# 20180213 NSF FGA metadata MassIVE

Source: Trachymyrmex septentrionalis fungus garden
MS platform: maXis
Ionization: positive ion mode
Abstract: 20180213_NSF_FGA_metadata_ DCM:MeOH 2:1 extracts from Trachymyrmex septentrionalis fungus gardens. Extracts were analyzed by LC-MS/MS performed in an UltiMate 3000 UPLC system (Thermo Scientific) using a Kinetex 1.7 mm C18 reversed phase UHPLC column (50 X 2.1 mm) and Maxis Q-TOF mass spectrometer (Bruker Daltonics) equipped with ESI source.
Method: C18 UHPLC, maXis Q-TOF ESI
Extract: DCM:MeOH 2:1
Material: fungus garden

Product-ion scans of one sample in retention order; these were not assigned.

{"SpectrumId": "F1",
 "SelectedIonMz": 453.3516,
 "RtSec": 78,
 "ms2": [[350.104, 76], [341.228, 61], [337.962, 69], [335.105, 65], [313.021, 82], [282.065, 78], [229.181, 62], [228.180, 187], [227.177, 999], [227.075, 57], [210.157, 56], [209.165, 90], [191.020, 60], [186.994, 68], [184.110, 75], [170.063, 72], [123.041, 61], [100.111, 156]]}

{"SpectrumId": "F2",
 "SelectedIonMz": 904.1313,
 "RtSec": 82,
 "ms2": [[736.722, 149], [656.015, 123], [645.011, 238], [644.007, 999], [623.056, 134], [534.580, 131], [428.060, 126], [421.134, 163], [420.985, 123], [314.134, 154], [284.108, 210], [283.105, 965], [281.253, 123], [278.084, 188], [269.119, 129], [249.158, 134], [239.069, 123], [224.939, 144]]}

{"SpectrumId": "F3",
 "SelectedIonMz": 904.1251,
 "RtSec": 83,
 "ms2": [[896.782, 101], [842.811, 97], [768.814, 88], [692.502, 98], [646.010, 120], [645.047, 121], [645.011, 103], [644.007, 999], [643.831, 145], [610.102, 103], [498.080, 103], [483.530, 90], [335.048, 93], [304.023, 89], [284.128, 103], [283.103, 777], [281.205, 169], [219.065, 120]]}

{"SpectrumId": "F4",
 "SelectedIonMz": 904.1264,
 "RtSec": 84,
 "ms2": [[645.011, 181], [644.093, 97], [644.015, 999], [643.878, 91], [546.497, 107], [517.956, 88], [511.585, 93], [493.051, 137], [489.984, 77], [457.815, 95], [370.084, 97], [345.105, 84], [309.015, 90], [284.111, 87], [283.106, 190], [282.219, 80], [281.986, 115], [281.054, 86]]}

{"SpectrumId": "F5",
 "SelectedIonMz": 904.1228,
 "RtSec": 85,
 "ms2": [[645.011, 148], [644.012, 999], [641.125, 65], [519.991, 41], [505.062, 43], [495.535, 42], [487.664, 51], [410.398, 43], [402.037, 42], [384.983, 45], [371.070, 59], [347.077, 42], [324.180, 44], [317.071, 49], [284.104, 43], [283.111, 224], [281.211, 57], [162.010, 54]]}

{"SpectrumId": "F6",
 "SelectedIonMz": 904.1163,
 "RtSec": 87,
 "ms2": [[691.684, 47], [645.009, 103], [644.001, 999], [635.604, 60], [634.109, 53], [598.837, 60], [593.279, 73], [592.179, 54], [584.336, 53], [460.543, 56], [420.855, 64], [384.076, 65], [382.039, 59], [352.956, 53], [305.096, 54], [283.097, 230], [281.208, 93], [281.133, 60]]}

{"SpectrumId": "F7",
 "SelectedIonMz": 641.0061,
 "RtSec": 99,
 "ms2": [[641.006, 345], [623.031, 349], [602.039, 999], [601.964, 616], [595.250, 310], [537.994, 345], [519.973, 275], [514.553, 314], [468.710, 290], [447.776, 418], [376.106, 260], [368.248, 256], [349.939, 283], [341.860, 318], [264.918, 418], [253.154, 325], [250.813, 294], [247.922, 294]]}

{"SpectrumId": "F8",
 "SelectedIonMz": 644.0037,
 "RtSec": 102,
 "ms2": [[644.004, 999], [602.060, 193], [602.013, 355], [562.035, 100], [551.147, 90], [539.987, 145], [506.082, 89], [496.937, 100], [495.983, 99], [478.953, 94], [469.192, 110], [453.026, 92], [439.160, 117], [422.138, 97], [414.266, 99], [339.219, 127], [336.940, 123], [141.081, 110]]}

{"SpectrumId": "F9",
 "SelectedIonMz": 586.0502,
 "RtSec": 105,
 "ms2": [[586.049, 238], [559.092, 120], [558.025, 999], [557.947, 133], [498.044, 87], [476.055, 127], [476.003, 181], [475.874, 143], [459.540, 130], [421.073, 130], [393.980, 128], [392.141, 166], [358.983, 122], [352.005, 105], [349.968, 98], [310.993, 160], [305.088, 112], [239.110, 85]]}

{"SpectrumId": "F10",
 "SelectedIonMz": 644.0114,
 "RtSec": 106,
 "ms2": [[644.016, 346], [603.018, 291], [602.022, 999], [582.006, 170], [562.007, 240], [560.821, 126], [540.026, 128], [538.004, 103], [522.007, 141], [467.033, 136], [453.987, 108], [435.904, 99], [434.952, 133], [378.989, 160], [357.896, 123], [340.125, 153], [339.227, 113], [241.109, 108]]}

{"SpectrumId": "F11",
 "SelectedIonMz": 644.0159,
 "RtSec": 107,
 "ms2": [[637.960, 313], [604.034, 294], [603.017, 500], [602.031, 999], [582.025, 270], [541.994, 313], [540.994, 264], [530.258, 319], [526.095, 211], [518.041, 294], [501.979, 214], [497.996, 211], [488.238, 245], [440.935, 270], [369.097, 211], [311.959, 291], [204.982, 251], [138.055, 242]]}

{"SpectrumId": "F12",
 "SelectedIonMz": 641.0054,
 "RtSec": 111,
 "ms2": [[641.012, 170], [638.284, 142], [604.161, 130], [603.023, 184], [602.906, 121], [602.024, 999], [582.991, 121], [582.016, 176], [553.159, 124], [541.996, 178], [540.014, 163], [521.993, 140], [425.017, 145], [375.952, 203], [371.075, 153], [331.948, 228], [302.139, 136], [128.069, 174]]}

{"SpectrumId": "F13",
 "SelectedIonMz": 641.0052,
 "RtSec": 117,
 "ms2": [[619.960, 215], [604.016, 250], [603.024, 618], [602.318, 169], [602.018, 999], [601.927, 301], [579.937, 266], [579.123, 199], [541.018, 191], [540.203, 185], [532.135, 212], [526.107, 188], [521.996, 177], [357.271, 215], [330.075, 220], [328.094, 185], [188.018, 258], [138.051, 263]]}

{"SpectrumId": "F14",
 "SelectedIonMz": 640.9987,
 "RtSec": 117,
 "ms2": [[603.021, 392], [602.012, 999], [585.956, 127], [583.014, 100], [571.155, 120], [546.111, 98], [517.974, 125], [496.014, 123], [475.996, 212], [455.972, 140], [453.983, 165], [342.828, 172], [319.991, 172], [281.143, 161], [260.936, 109], [254.881, 170], [251.085, 87], [168.027, 167]]}

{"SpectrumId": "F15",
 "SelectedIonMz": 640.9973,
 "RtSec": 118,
 "ms2": [[631.486, 258], [622.010, 125], [602.014, 999], [540.017, 322], [525.929, 185], [518.027, 212], [456.978, 121], [448.387, 155], [421.145, 209], [356.008, 204], [330.930, 180], [321.069, 212], [320.934, 162], [319.972, 253], [311.013, 197], [310.044, 162], [306.178, 140], [285.161, 170]]}

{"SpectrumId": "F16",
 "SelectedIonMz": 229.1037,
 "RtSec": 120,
 "ms2": [[204.938, 75], [182.097, 131], [181.096, 619], [158.093, 43], [153.101, 356], [126.072, 250], [125.073, 999], [98.059, 61], [97.078, 75]]}

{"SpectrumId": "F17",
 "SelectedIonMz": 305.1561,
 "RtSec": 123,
 "ms2": [[305.160, 999], [239.086, 84], [238.899, 52], [223.028, 95], [217.136, 63], [200.998, 101], [157.099, 81], [113.062, 119]]}

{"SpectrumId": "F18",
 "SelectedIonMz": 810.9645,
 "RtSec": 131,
 "ms2": [[644.004, 199], [609.222, 149], [608.234, 586], [502.689, 138], [423.167, 138], [421.140, 391], [405.148, 203], [369.974, 126], [326.080, 125], [218.067, 278], [204.090, 171], [188.091, 999], [186.077, 224], [171.101, 269], [171.082, 181], [170.082, 785], [138.054, 601], [98.056, 131]]}

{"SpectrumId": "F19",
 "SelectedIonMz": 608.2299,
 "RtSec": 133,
 "ms2": [[606.203, 180], [433.055, 160], [421.139, 184], [421.117, 177], [270.110, 158], [235.089, 156], [218.062, 339], [206.143, 175], [200.058, 439], [188.089, 999], [170.103, 194], [170.070, 259], [168.065, 199], [146.060, 180], [138.059, 539], [138.036, 188], [128.067, 171], [116.076, 179]]}

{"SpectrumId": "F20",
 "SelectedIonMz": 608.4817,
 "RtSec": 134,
 "ms2": [[580.228, 108], [421.165, 269], [421.133, 177], [218.073, 215], [208.066, 97], [206.091, 97], [200.064, 90], [189.092, 117], [188.095, 571], [170.086, 487], [168.078, 135], [168.055, 106], [159.089, 83], [146.079, 112], [138.057, 999], [131.046, 98], [128.077, 232], [126.060, 117]]}

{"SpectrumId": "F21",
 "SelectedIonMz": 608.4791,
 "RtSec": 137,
 "ms2": [[421.152, 117], [387.154, 95], [277.111, 96], [218.108, 88], [218.078, 184], [204.090, 128], [200.051, 114], [189.110, 181], [188.096, 999], [182.049, 105], [170.087, 650], [168.067, 265], [146.093, 177], [138.059, 816], [128.076, 273], [128.058, 105], [126.056, 151], [111.047, 149]]}

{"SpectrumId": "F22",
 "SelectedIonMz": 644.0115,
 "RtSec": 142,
 "ms2": [[639.970, 133], [637.959, 142], [603.245, 126], [603.043, 135], [602.021, 999], [582.013, 192], [547.186, 133], [367.000, 135], [313.140, 158], [309.940, 161], [281.050, 131], [270.145, 135], [247.102, 154], [199.010, 167], [187.084, 208], [172.084, 127], [170.086, 122], [147.953, 179]]}

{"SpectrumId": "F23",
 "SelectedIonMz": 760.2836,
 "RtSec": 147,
 "ms2": [[739.993, 119], [610.243, 139], [609.225, 172], [608.242, 460], [584.124, 117], [447.699, 156], [421.147, 148], [405.158, 177], [390.124, 131], [286.137, 117], [206.099, 189], [204.093, 273], [188.094, 838], [170.082, 999], [138.057, 316], [136.070, 124], [128.076, 251], [126.062, 236]]}

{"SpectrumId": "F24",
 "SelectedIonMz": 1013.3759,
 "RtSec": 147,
 "ms2": [[609.238, 214], [608.280, 140], [608.212, 658], [608.136, 166], [422.152, 121], [421.132, 268], [421.066, 203], [405.160, 244], [287.070, 120], [246.115, 117], [218.061, 278], [204.090, 187], [189.096, 199], [188.089, 999], [188.059, 144], [170.080, 529], [168.065, 261], [138.062, 206]]}

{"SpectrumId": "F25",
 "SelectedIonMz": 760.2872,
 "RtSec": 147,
 "ms2": [[610.227, 90], [609.225, 97], [608.232, 229], [423.166, 174], [421.144, 203], [405.138, 222], [218.063, 321], [204.081, 91], [188.092, 999], [186.072, 80], [170.082, 625], [169.072, 144], [168.067, 328], [146.085, 132], [138.053, 320], [126.052, 91], [110.059, 135], [96.045, 80]]}

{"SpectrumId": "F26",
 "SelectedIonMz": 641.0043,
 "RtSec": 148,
 "ms2": [[602.029, 999], [601.955, 252], [578.795, 290], [563.188, 409], [542.943, 228], [539.105, 348], [511.055, 297], [477.982, 379], [423.161, 334], [412.071, 293], [336.124, 262], [293.108, 256], [290.045, 249], [275.050, 290], [253.127, 235], [227.060, 273], [214.078, 382], [204.087, 338]]}

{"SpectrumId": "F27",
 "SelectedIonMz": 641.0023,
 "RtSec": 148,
 "ms2": [[619.941, 163], [604.042, 152], [603.019, 294], [602.019, 999], [545.264, 169], [543.123, 147], [543.051, 149], [542.000, 230], [538.197, 165], [523.152, 145], [519.674, 181], [517.998, 141], [380.315, 169], [360.200, 156], [310.994, 156], [284.180, 141], [217.116, 165], [100.972, 150]]}

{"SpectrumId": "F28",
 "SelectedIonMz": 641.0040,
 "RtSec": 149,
 "ms2": [[637.988, 185], [603.029, 179], [602.071, 112], [602.020, 999], [508.227, 112], [505.206, 110], [393.916, 123], [339.001, 111], [338.988, 106], [320.999, 171], [297.989, 110], [290.986, 136], [288.043, 124], [217.111, 136], [209.109, 107], [169.064, 131], [161.054, 190], [147.082, 139]]}

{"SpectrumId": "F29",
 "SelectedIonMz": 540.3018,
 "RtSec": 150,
 "ms2": [[377.221, 87], [361.098, 76], [325.206, 68], [324.196, 205], [286.134, 105], [224.156, 80], [223.147, 999], [218.122, 101], [217.122, 701], [197.122, 67], [195.151, 603], [187.076, 64], [167.183, 101], [167.156, 792], [152.106, 79], [136.086, 79], [128.027, 67], [127.066, 82]]}

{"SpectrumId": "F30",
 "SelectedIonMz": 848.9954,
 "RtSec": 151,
 "ms2": [[811.299, 97], [609.240, 115], [608.230, 359], [536.210, 177], [423.159, 238], [421.147, 129], [405.158, 200], [334.135, 104], [333.136, 209], [297.115, 76], [236.078, 88], [218.067, 135], [204.088, 157], [188.094, 999], [170.085, 426], [168.068, 85], [138.060, 97], [128.076, 89]]}
